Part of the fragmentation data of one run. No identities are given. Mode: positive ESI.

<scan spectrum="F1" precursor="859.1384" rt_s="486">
<mass>859.1498 857.1664 857.0808 802.5720 689.5148 623.0447 583.0781 518.4898 503.3228 480.9406 418.9965 403.2260 378.9126 363.3611 356.0611 300.0619 299.0577 285.0191 225.0432 223.0686 184.0754 167.0574 109.1073</mass>
<RelativeIntensity>999 39 24 22 17 17 15 15 16 19 20 17 20 17 17 21 23 20 36 21 36 17 19</RelativeIntensity>
</scan>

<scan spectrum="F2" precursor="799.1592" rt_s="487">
<mass>797.5980 797.2095 797.1496 796.4871 795.5367 745.3060 738.5173 737.5167 616.5898 614.5209 610.9910 604.4700 530.7674 476.9900 460.2473 459.2054 457.2233 420.9950 360.0471 357.0695 355.2547 355.0645 329.2416 299.0442 226.9241 218.8936 195.0047 185.0734 184.8998 184.0731 184.0297 167.0544 135.0095 125.0025 120.9665 107.0777</mass>
<RelativeIntensity>35 47 51 45 37 29 28 35 43 29 61 30 29 53 41 57 47 51 37 40 32 47 40 41 29 32 34 82 30 999 33 47 34 45 29 35</RelativeIntensity>
</scan>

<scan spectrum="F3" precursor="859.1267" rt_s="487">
<mass>859.1243 857.1552 757.0240 723.5375 687.0309 668.9739 535.9529 534.9816 478.9761 455.1814 406.2909 372.0653 361.0101 320.8953 305.9680 299.0684 270.9463 241.0951 226.9372 223.0636 218.9682 185.0760 184.0700 176.0751 169.0362 168.0733 167.0533 149.0518 149.0280 136.0314 134.9822</mass>
<RelativeIntensity>999 40 24 33 24 24 29 28 27 24 25 25 29 24 38 24 31 26 28 50 27 30 94 26 29 26 41 25 29 30 32</RelativeIntensity>
</scan>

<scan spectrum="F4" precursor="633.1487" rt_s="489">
<mass>633.1484 631.4649 629.4843 375.2629 375.0822 373.0799 361.0208 359.0385 358.9306 358.0718 357.0668 356.0725 355.0663 329.2402 305.0219 304.0240 301.0564 300.0637 299.0533 287.0040 286.0112 285.0029 282.2873 282.0499 264.2621 227.0322 226.9567 226.0430 225.0525 225.0360 224.0665 223.0605 184.0751 184.0542 167.0522 142.9377</mass>
<RelativeIntensity>999 8 5 6 9 9 12 10 6 6 21 10 22 11 13 6 22 13 15 14 11 8 7 5 19 6 9 6 19 19 9 16 6 6 11 6</RelativeIntensity>
</scan>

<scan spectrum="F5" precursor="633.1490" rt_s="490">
<mass>633.1481 375.0883 361.0281 360.0302 359.0292 358.0670 357.0631 356.0678 355.0740 303.0107 301.0569 300.0545 299.0605 287.0080 286.0050 285.0084 264.2655 227.0430 226.0394 225.0627 225.0384 224.0636 223.0624 167.0572</mass>
<RelativeIntensity>999 6 6 8 7 12 27 11 18 7 17 9 13 17 7 15 6 9 7 15 9 7 19 8</RelativeIntensity>
</scan>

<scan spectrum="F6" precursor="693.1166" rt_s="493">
<mass>693.1160 690.4503 635.1033 634.1461 633.1241 633.0519 576.4833 511.4905 491.0531 479.9615 472.4129 423.9576 422.9140 421.9793 420.9993 419.9946 418.9946 417.0204 416.0175 414.2618 413.2642 361.0146 359.0284 340.2760 301.1804 301.1408 301.1155 239.1029 226.9498 218.9350 216.9265 184.8780 184.0665 167.0506 158.9656 112.0998</mass>
<RelativeIntensity>999 9 8 9 9 9 10 8 10 8 9 8 8 9 20 8 11 12 12 15 21 8 12 10 8 16 12 9 20 10 13 12 48 22 16 8</RelativeIntensity>
</scan>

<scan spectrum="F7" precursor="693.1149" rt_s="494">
<mass>693.1147 691.4612 690.5294 632.3778 514.4489 488.8912 482.9114 481.9237 476.9945 462.2891 420.9904 419.9881 417.0343 413.2754 413.2027 366.2886 355.9746 354.9550 354.8883 353.9228 301.1397 300.0577 297.0935 293.2086 281.1427 264.1986 227.0425 226.9513 225.0655 225.0400 184.0734 167.0564 137.1313</mass>
<RelativeIntensity>999 24 16 15 20 16 16 16 24 15 26 25 24 48 16 21 17 15 15 16 36 16 15 16 20 16 16 59 19 32 71 48 15</RelativeIntensity>
</scan>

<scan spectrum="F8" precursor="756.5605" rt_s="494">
<mass>756.5605 754.0835 753.7090 753.5815 753.5330 753.0811 722.5004 697.5441 697.4794 696.5325 695.5292 694.5069 594.5019 576.4937 574.5233 572.5352 571.5309 571.4684 570.5276 570.4236 551.5026 502.3460 462.2400 414.2379 413.2705 380.9464 365.1189 264.2739 243.1273 226.9507 184.0722 183.9934 168.0706 146.9813 135.0059 104.1088</mass>
<RelativeIntensity>853 183 17 30 15 171 15 18 34 36 56 63 20 18 18 56 81 17 43 19 18 20 18 26 21 16 27 15 14 36 999 29 14 87 16 20</RelativeIntensity>
</scan>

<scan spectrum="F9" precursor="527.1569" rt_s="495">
<mass>527.1574 525.5222 525.3862 525.3484 524.5113 465.2374 416.3458 413.2631 381.3479 380.3511 362.0412 361.0260 360.9879 360.0261 354.3069 341.3113 335.3488 334.3446 334.2943 303.0102 295.8740 278.2942 252.2707 249.0285 228.0382 226.0375 210.0298 207.0471 185.0766 184.8836 184.0736 184.0542 173.0242 167.0588 158.9710 120.0806</mass>
<RelativeIntensity>999 35 46 31 37 34 47 49 66 299 34 90 38 71 45 107 34 156 39 39 32 32 49 33 77 49 30 34 40 30 150 78 30 31 32 32</RelativeIntensity>
</scan>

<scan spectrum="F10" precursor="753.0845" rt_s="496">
<mass>753.0837 751.1238 750.5017 699.0558 696.5300 695.5261 695.4675 695.0991 694.5029 693.1121 627.0220 613.5380 610.9827 573.4825 572.5348 571.5294 570.5250 556.5171 552.9661 415.2753 414.2672 414.1854 413.2653 413.0866 365.1402 361.3435 360.3181 339.2964 301.1376 300.0641 241.0915 226.9483 184.0687 167.0499 158.9598 146.9772</mass>
<RelativeIntensity>999 27 25 22 85 59 42 30 153 20 21 24 22 24 28 40 130 25 21 55 215 32 764 21 26 22 20 22 60 26 35 42 90 22 30 23</RelativeIntensity>
</scan>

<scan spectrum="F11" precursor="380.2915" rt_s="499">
<mass>380.2924 378.3083 363.1299 353.3014 352.2999 352.2444 210.1287 198.0750 196.0722 196.0419 184.0740 183.0993 183.0662 182.1175 182.0915 171.0844 170.0937 169.0797 168.0782 156.0832 155.0703 143.0744 135.1568 130.0631 130.0226</mass>
<RelativeIntensity>999 18 15 41 106 17 14 21 75 19 55 24 46 14 49 17 45 41 52 20 17 26 15 26 13</RelativeIntensity>
</scan>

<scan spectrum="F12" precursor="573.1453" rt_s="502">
<mass>573.1467 571.1693 558.5084 558.4540 557.4329 522.5233 491.0407 465.2065 361.0310 302.0630 301.0769 300.0543 299.0787 299.0426 286.0116 277.2199 239.0774 238.0789 237.0591 225.0433 223.0458 200.9507 191.0058 184.8879 178.0836 176.9955 167.0542 161.0929 134.9941 97.0986</mass>
<RelativeIntensity>999 58 19 17 26 17 17 18 29 23 27 19 25 27 24 17 67 54 17 21 19 24 17 31 17 17 26 20 29 19</RelativeIntensity>
</scan>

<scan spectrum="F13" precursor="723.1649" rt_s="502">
<mass>723.1646 721.5652 721.5060 721.2088 667.4732 666.4708 641.6396 543.4901 542.5013 540.4760 380.9503 361.0266 358.0559 357.0651 356.0834 356.0595 355.0765 302.0535 301.0641 300.2859 300.0627 300.0414 299.0591 297.0814 284.9899 270.9696 244.9727 238.0813 237.0862 226.9535 225.0450 223.0557 200.9601 185.0795 184.0726 158.9527</mass>
<RelativeIntensity>999 10 6 25 7 7 6 9 9 8 11 7 7 15 6 7 10 9 12 7 8 8 17 6 9 10 9 7 7 7 6 7 7 14 298 5</RelativeIntensity>
</scan>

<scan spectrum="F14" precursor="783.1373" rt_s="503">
<mass>783.1351 781.1783 781.1133 780.5489 723.4867 723.4430 600.4958 599.4919 599.4174 578.5185 577.5202 564.0730 419.9575 356.0755 356.0472 310.9343 301.0576 299.0575 297.0901 285.0076 282.0627 260.9500 227.0239 226.9530 226.9326 225.0448 200.9503 185.0686 184.0717 184.0207 164.9196 147.9861 146.9818 134.9989 126.0362 124.9934</mass>
<RelativeIntensity>999 33 27 16 17 13 13 43 19 14 25 14 15 15 17 32 14 15 13 13 14 15 21 16 13 18 20 38 869 21 16 15 103 14 16 28</RelativeIntensity>
</scan>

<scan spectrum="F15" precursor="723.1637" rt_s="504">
<mass>723.1674 721.4838 721.4453 721.1976 721.1597 685.0086 540.4689 534.9788 503.0832 495.2845 478.9720 425.3426 377.2212 359.0396 357.0755 316.7809 301.2891 301.0612 271.1918 270.9816 264.2462 244.9767 216.9137 200.9490 186.0811 185.0768 184.8969 184.0715 184.0158 158.9681 135.0022 124.9973 121.0334</mass>
<RelativeIntensity>776 34 18 44 23 13 21 15 15 13 13 22 20 13 24 13 14 15 15 33 19 23 17 50 28 70 23 999 20 31 16 15 13</RelativeIntensity>
</scan>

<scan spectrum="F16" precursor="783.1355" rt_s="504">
<mass>783.1296 781.1884 781.1086 725.4779 724.5150 724.4484 723.5018 600.5104 599.5036 594.9050 577.5214 577.4349 563.0961 378.9006 358.9925 355.0513 310.9224 300.0525 287.1290 253.2749 242.9430 239.2415 239.0923 239.0498 226.9497 225.0486 224.0523 216.9159 185.0778 184.0733 167.0572 164.9881 147.9825 146.9817 135.0058 125.0009</mass>
<RelativeIntensity>999 28 14 12 13 14 32 25 71 11 30 12 12 12 13 11 21 15 10 10 15 12 13 12 20 14 16 16 39 707 11 14 13 107 13 14</RelativeIntensity>
</scan>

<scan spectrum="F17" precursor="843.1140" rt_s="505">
<mass>843.1124 841.2022 841.1380 840.1845 828.0793 784.5980 783.5375 775.0498 711.5219 669.9756 571.3383 552.9754 544.2396 507.6775 476.9709 420.9070 404.9186 368.8805 362.9278 361.2786 361.0359 360.0298 355.0558 336.9276 316.8729 310.9400 226.9509 223.0514 216.9203 208.0058 200.9553 184.0761 146.9864 134.9916 107.0846</mass>
<RelativeIntensity>999 19 17 22 18 17 14 17 18 13 14 13 17 13 13 15 13 14 18 16 14 15 13 18 16 26 84 13 13 13 13 161 16 14 16</RelativeIntensity>
</scan>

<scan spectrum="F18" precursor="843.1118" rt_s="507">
<mass>843.1059 841.2039 841.1371 841.0475 840.5223 782.5760 742.9442 723.5102 708.5599 641.4304 599.5015 565.0004 527.2701 489.0594 441.2746 394.8776 378.9203 370.8652 341.2971 336.9045 310.9253 299.0734 270.9814 230.9618 226.9489 226.9196 225.0493 200.9545 200.9384 184.0661 181.0799 162.0541 146.9826 135.0049 132.9886 95.0786</mass>
<RelativeIntensity>999 19 55 17 20 21 15 25 18 16 23 16 17 18 15 16 24 16 15 15 27 20 17 17 35 16 26 27 29 72 17 15 21 28 16 17</RelativeIntensity>
</scan>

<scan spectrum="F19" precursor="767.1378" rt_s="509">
<mass>767.1302 765.5510 765.1685 709.5651 709.5167 708.5189 698.4193 652.4545 585.5483 585.4974 584.5374 584.5048 564.5558 465.2980 419.9958 361.2250 357.2730 357.0804 356.0709 342.9040 300.0522 226.9519 200.9564 186.0712 185.0760 184.0703 184.0397 167.0573 158.9626 146.9807 135.0024</mass>
<RelativeIntensity>999 100 33 42 36 52 88 33 41 36 118 43 36 32 39 31 53 41 44 33 33 132 50 67 45 637 32 80 104 115 45</RelativeIntensity>
</scan>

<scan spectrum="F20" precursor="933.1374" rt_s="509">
<mass>933.1421 931.2114 931.1442 930.4854 889.8515 740.5342 739.5443 738.6096 738.5422 537.9675 534.9673 464.8887 456.8213 299.0723 299.0359 240.0924 226.9567 184.0693 167.0586</mass>
<RelativeIntensity>999 47 53 35 30 36 99 30 112 30 44 42 47 35 32 67 73 57 77</RelativeIntensity>
</scan>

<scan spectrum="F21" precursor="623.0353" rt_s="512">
<mass>623.0298 621.0980 620.0878 558.0241 541.0032 540.0058 478.9771 477.9877 476.0021 475.9273 457.9917 455.9814 433.9816 417.9696 415.9716 413.9731 395.9736 394.9728 393.9579 373.9786 354.8595 353.9464 351.9619 331.9499 311.9441 292.9098 291.9409 289.9272 287.9412 269.9406 227.9625 226.9517 226.9271 216.9246 204.9731 128.9509</mass>
<RelativeIntensity>999 51 53 345 134 953 90 428 141 54 60 137 75 54 249 148 86 55 262 79 50 59 102 86 71 66 64 61 86 54 69 108 68 86 94 61</RelativeIntensity>
</scan>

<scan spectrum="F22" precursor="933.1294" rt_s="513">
<mass>933.1220 931.0910 745.3879 744.9995 669.9431 668.9080 635.2385 579.0724 542.5043 474.9830 452.2334 426.9082 411.1526 394.8879 355.0681 326.8994 305.0326 286.9931 284.9925 270.9787 239.0938 226.9429 226.8695 190.0297 167.0534 134.9989</mass>
<RelativeIntensity>999 82 42 48 45 42 46 43 44 49 51 42 48 54 44 80 44 74 44 63 70 200 46 42 44 72</RelativeIntensity>
</scan>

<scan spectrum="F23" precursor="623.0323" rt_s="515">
<mass>623.0281 621.4662 558.0034 541.0099 540.9733 540.0026 539.8766 478.9712 477.9911 475.9879 457.9624 456.9970 455.9863 415.9559 413.9774 413.9305 395.9534 393.9727 393.9041 373.9644 353.9467 351.9592 336.9502 333.9532 331.9544 289.9468 274.9261 266.9346 247.9361 245.9272 226.9600 216.9262 204.9601 200.9557 167.9616 158.9613</mass>
<RelativeIntensity>919 81 303 127 63 999 57 92 400 261 83 60 236 99 186 58 105 188 79 72 72 130 72 89 168 70 65 82 64 67 96 91 56 55 56 66</RelativeIntensity>
</scan>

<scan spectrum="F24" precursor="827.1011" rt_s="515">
<mass>827.1045 823.5756 756.5503 756.4966 718.1388 630.5018 625.9540 621.4290 572.5291 545.2681 488.1308 469.2619 444.8008 420.8829 418.9836 362.9160 359.1503 352.8974 302.0227 286.9764 270.9774 242.9416 239.0746 226.9451 225.0400 216.9197 203.1785 200.9503 185.0686 184.0726 184.0234 158.9670 135.0092</mass>
<RelativeIntensity>999 29 27 24 26 24 24 24 24 23 23 26 23 54 23 41 23 35 24 23 30 33 28 129 47 66 23 30 23 450 29 28 23</RelativeIntensity>
</scan>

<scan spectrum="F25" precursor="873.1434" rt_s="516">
<mass>873.1461 871.1229 870.6604 870.3983 738.5541 738.5171 707.1338 553.8652 534.5096 516.4971 479.0327 478.9405 462.8695 420.8954 358.0440 351.2344 314.9798 310.9265 294.9580 270.9732 264.2715 252.2264 240.9891 240.0979 239.0933 226.9540 226.8650 218.9418 200.9458 198.1875 185.0677 181.0764 165.1215 146.9861</mass>
<RelativeIntensity>999 51 40 36 111 101 36 40 56 34 34 36 35 38 34 50 35 40 45 94 40 35 35 61 47 156 36 36 144 34 35 48 36 42</RelativeIntensity>
</scan>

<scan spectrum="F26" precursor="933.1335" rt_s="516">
<mass>933.1318 931.1556 931.1247 930.6308 868.6367 809.5908 738.5425 738.4805 727.5716 686.0299 661.0295 642.8688 619.3546 550.0228 544.2634 534.9432 504.3030 497.2145 455.2604 416.0406 386.8632 361.0099 359.2603 312.9410 305.9848 285.0368 252.8729 226.9438 218.9200 216.9218 206.0392 200.9572 167.0479 135.0025 104.1103</mass>
<RelativeIntensity>999 67 53 46 48 51 70 43 69 44 44 46 57 50 44 48 51 44 48 65 53 48 54 63 66 43 45 211 72 57 49 81 76 82 44</RelativeIntensity>
</scan>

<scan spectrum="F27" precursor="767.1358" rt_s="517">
<mass>767.1361 765.5660 765.5030 764.5499 709.5165 708.5679 708.5237 708.1555 707.1664 585.4874 584.5422 565.5312 526.2441 496.8531 494.2807 479.9488 420.9918 420.9622 419.9837 344.9603 294.9413 244.9585 239.0914 237.2132 234.8956 226.9532 224.0513 200.9576 186.0789 185.0731 184.0720 167.0545 158.9650 146.9858 134.9988 124.9947</mass>
<RelativeIntensity>999 23 12 55 17 11 14 12 13 11 22 11 13 11 10 12 16 17 13 11 13 14 15 10 10 49 22 12 11 22 102 26 21 18 18 16</RelativeIntensity>
</scan>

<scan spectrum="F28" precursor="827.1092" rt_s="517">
<mass>827.1079 824.5591 709.1815 698.4915 625.4806 611.9060 576.4894 552.9665 535.9601 507.2813 480.8469 420.8989 417.0061 382.8564 371.2780 362.9120 354.7930 294.9417 286.0083 284.9350 264.9177 242.9512 242.0878 226.9527 218.9248 216.9175 200.9552 200.0984 189.0700 184.0704 184.0314 167.0471 146.9831 144.9652 135.0022 122.0609</mass>
<RelativeIntensity>999 46 40 38 32 42 42 32 32 31 37 50 32 41 36 50 32 50 31 41 32 31 31 194 57 122 35 36 30 555 33 46 67 37 68 31</RelativeIntensity>
</scan>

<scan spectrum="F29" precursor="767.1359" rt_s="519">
<mass>767.1370 765.5884 765.5327 765.4451 765.1900 765.1370 764.5746 764.5010 711.5420 710.4337 709.5194 708.5037 587.5476 585.5331 584.5438 491.0524 490.0496 476.9679 475.9999 421.0110 357.0698 356.0681 355.0474 326.8948 301.0517 242.0927 226.9522 225.0460 200.9524 185.0690 184.0712 167.0542 164.0047 158.9675 146.9784 114.0642</mass>
<RelativeIntensity>999 23 31 17 14 16 18 18 10 15 12 29 14 13 21 11 16 14 14 14 15 16 10 14 13 10 47 12 20 13 130 34 10 16 41 12</RelativeIntensity>
</scan>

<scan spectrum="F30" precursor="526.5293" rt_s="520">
<mass>526.5363 524.5195 524.4672 382.3821 282.2760 264.2644 253.8795 252.8813 252.8189 238.2593 237.2159 236.2378 227.0435 224.2282 188.0278 184.8898 184.0707 142.1659 134.9981 122.1091</mass>
<RelativeIntensity>999 52 25 12 17 25 14 14 14 13 19 78 12 12 12 26 44 12 20 13</RelativeIntensity>
</scan>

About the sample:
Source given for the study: animalia
Mass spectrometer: maXis
Preparation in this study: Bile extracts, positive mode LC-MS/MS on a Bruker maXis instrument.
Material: bile
Method: positive mode LC-MS/MS, maXis
Data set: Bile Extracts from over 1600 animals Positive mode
